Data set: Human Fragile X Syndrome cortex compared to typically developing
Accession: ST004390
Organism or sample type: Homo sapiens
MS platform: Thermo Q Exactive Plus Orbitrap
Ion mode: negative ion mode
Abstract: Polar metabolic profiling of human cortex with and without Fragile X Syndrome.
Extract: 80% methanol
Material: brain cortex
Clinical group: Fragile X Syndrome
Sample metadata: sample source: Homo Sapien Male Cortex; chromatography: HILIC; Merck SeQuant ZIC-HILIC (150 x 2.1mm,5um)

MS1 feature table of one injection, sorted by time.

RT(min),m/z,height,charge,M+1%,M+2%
1.64,932.651,1.7e5,-,-,-
1.64,152.995,1.7e5,-,-,-
1.64,959.022,1.5e5,-,-,-
1.64,271.228,1.5e5,-,-,-
1.64,309.174,1.4e5,-,-,-
1.64,269.131,1.4e5,-,-,-
1.64,533.290,1.2e5,-,-,-
1.64,102.111,1.1e5,-,-,-
1.64,944.503,1.0e5,-,-,-
1.64,299.259,1.0e5,1,17,-
1.64,700.530,7.7e4,-,-,-
1.64,295.228,6.8e4,-,-,-
1.64,383.174,6.4e4,-,-,-
1.64,600.642,6.0e4,-,-,-
1.64,164.115,5.4e4,-,-,-
1.64,359.683,5.0e4,-,-,-
1.64,625.319,4.5e4,-,-,-
1.64,399.679,4.2e4,-,-,-
1.64,922.657,4.2e4,-,-,-
1.64,358.242,3.7e4,-,-,-
1.64,291.200,3.2e4,-,-,-
1.64,269.249,3.3e5,1,21,-
1.64,355.161,7.8e4,-,-,-
1.64,319.228,5.0e4,-,-,-
1.64,674.486,4.2e4,-,-,-
1.66,892.619,3.4e5,-,-,-
1.66,101.998,2.4e5,-,-,-
1.66,248.080,1.8e5,-,-,-
1.66,745.700,1.8e5,3,109,-
1.66,878.604,1.6e5,1,64,-
1.66,311.654,1.3e5,-,-,-
1.66,736.691,1.3e5,-,-,-
1.66,795.559,1.2e5,-,-,-
1.66,481.258,1.1e5,-,-,-
1.66,972.534,8.1e4,-,-,-
1.66,602.329,7.9e4,-,-,-
1.66,546.285,7.2e4,-,-,-
1.66,309.153,5.9e4,-,-,-
1.66,609.985,5.6e4,3,91,-
1.66,243.196,5.2e4,-,-,-
1.66,436.283,4.8e4,-,-,-
1.66,359.223,4.3e4,-,-,-
1.66,279.614,3.7e4,-,-,-
1.66,548.300,3.2e4,-,-,-
1.67,525.303,2.2e5,-,-,-
1.67,342.265,1.2e5,-,-,-
1.67,585.305,1.0e5,-,-,-
1.67,683.340,5.3e4,-,-,-
1.67,508.277,5.3e4,-,-,-
1.67,279.127,4.3e4,-,-,-
1.67,506.326,3.6e4,-,-,-
1.67,295.137,3.5e4,-,-,-
1.69,931.573,1.5e5,-,-,-
1.69,500.279,1.5e5,-,-,-
1.69,555.273,1.5e5,-,-,-
1.69,958.518,1.3e5,1,92,-
1.69,697.358,8.1e4,-,-,-
1.69,932.402,7.5e4,-,-,-
1.69,824.663,7.3e4,-,-,-
1.69,241.181,6.2e4,-,-,-
1.69,943.491,6.1e4,-,-,-
1.69,87.007,4.9e4,-,-,-
1.69,630.339,4.0e4,3,80,-
1.69,610.654,3.7e4,-,-,-
1.69,393.055,3.7e4,-,-,-
1.69,267.197,3.4e4,-,-,-
1.69,336.164,3.3e4,-,-,-
1.69,272.231,3.3e4,-,-,-
1.69,643.290,2.6e5,1,32,11
1.69,480.310,2.1e5,-,-,-
1.69,525.282,7.5e4,-,-,-
1.69,624.316,7.4e4,-,-,-
1.69,268.138,6.7e4,-,-,-
1.69,464.315,6.6e4,1,32,-
1.69,647.320,5.1e4,-,-,-
1.71,213.185,2.2e5,-,-,-
1.71,255.222,1.1e5,-,-,-
1.71,260.638,8.5e4,-,-,-
1.71,941.503,7.2e4,-,-,-
1.71,792.596,6.6e4,-,-,-
1.71,312.156,6.2e4,-,-,-
1.71,311.223,5.1e4,-,-,-
1.71,268.069,5.1e4,-,-,-
1.71,233.002,4.4e4,-,-,-
1.71,526.307,4.3e4,-,-,-
1.71,483.273,2.4e5,1,26,-
1.71,248.582,4.9e4,-,-,-
1.71,298.247,4.8e4,-,-,-
1.71,462.299,4.1e4,-,-,-
1.71,254.623,4.1e4,-,-,-
1.71,350.143,4.1e4,-,-,-
1.71,586.309,3.3e4,-,-,-
1.71,283.229,3.3e4,-,-,-
1.73,236.096,3.4e5,1,10,13
1.73,102.056,3.0e5,-,-,-
1.73,523.287,2.8e5,-,-,-
1.73,103.669,2.3e5,-,-,-
1.73,903.465,1.9e5,2,133,-
1.73,102.112,1.4e5,-,-,-
1.73,261.646,1.2e5,-,-,-
